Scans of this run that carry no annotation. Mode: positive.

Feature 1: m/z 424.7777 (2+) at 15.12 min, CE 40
mz_array: [343.1958,86.0967,506.3604,507.3669,334.0402,516.6600,62.5413,65.6697,84.6874,86.4533,326.7327,93.0586,96.9503,72.2724]
intensity_array: [100,69,30,21,19,19,18,16,16,16,16,15,15,14]

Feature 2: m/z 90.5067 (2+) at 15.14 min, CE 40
mz_array: [107.0519,75.4824,139.2027,118.6756,80.5471,96.9575,100.2016,54.3271]
intensity_array: [100,88,87,79,76,73,70,70]

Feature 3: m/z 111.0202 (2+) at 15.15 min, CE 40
mz_array: [97.0095,88.0042,115.9639,98.0070,87.0040,133.9752,108.5174,116.9721,106.0147,89.0020,174.0240,70.1579,170.5217,117.9590]
intensity_array: [100,62,38,27,13,11,8,8,7,7,6,6,6,6]

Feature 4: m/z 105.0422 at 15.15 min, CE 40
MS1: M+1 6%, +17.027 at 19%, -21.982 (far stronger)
mz_array: [105.0449,64.0158,58.0653,96.0445,59.0606]
intensity_array: [100,83,13,8,7]

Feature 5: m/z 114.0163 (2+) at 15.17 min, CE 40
mz_array: [99.0061,90.0009,83.0605,71.0291,91.0008,100.0056,74.0601,119.9573,121.9661,80.0344,101.5090,69.0697,128.7312,86.0871,98.3385,62.0144,70.0649]
intensity_array: [100,88,78,64,60,48,26,25,25,23,19,12,11,11,11,10,10]

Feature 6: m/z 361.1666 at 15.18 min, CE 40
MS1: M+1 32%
mz_array: [140.9842,71.5339,70.7448,328.4172,84.8684]
intensity_array: [100,60,59,58,51]

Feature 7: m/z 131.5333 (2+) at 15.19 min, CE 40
mz_array: [97.0095,88.0040,98.0071,99.5120,115.9637,133.9744,89.0018,106.0146,108.5174,116.9718,100.5099,117.9593,97.5113,138.9796,107.0123,135.9696,78.9986,109.5155]
intensity_array: [100,59,25,23,21,14,14,13,12,8,6,5,4,4,3,3,3,3]

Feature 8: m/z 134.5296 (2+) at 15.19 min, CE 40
mz_array: [99.0060,100.0058,90.0007,91.0006,101.5085,102.5086,108.0116,119.9571,110.5141,137.9674,120.9653,121.9566,111.5136,139.9671,109.0109,113.0167,99.5078,90.5023]
intensity_array: [100,61,49,27,25,17,17,17,16,14,11,10,9,8,7,6,5,4]

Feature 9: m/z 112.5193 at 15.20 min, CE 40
mz_array: [98.0073,89.0020,99.0060,107.0128,97.0096,90.0012]
intensity_array: [100,70,15,13,10,9]

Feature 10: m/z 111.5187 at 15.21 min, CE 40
mz_array: [97.0095,88.0044,98.0072,89.0020,107.0123,106.0145]
intensity_array: [100,89,84,38,10,9]

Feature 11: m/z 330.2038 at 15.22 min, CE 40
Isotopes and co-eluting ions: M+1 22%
mz_array: [124.0868,74.1083,207.1234,165.1138,132.0242]
intensity_array: [100,26,25,23,23]

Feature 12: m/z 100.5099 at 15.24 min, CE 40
mz_array: [60.0447,59.0607]
intensity_array: [100,28]

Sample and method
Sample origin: Canis lupus familiaris
Mass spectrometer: Thermo Q Exactive Orbitrap
Material: serum
This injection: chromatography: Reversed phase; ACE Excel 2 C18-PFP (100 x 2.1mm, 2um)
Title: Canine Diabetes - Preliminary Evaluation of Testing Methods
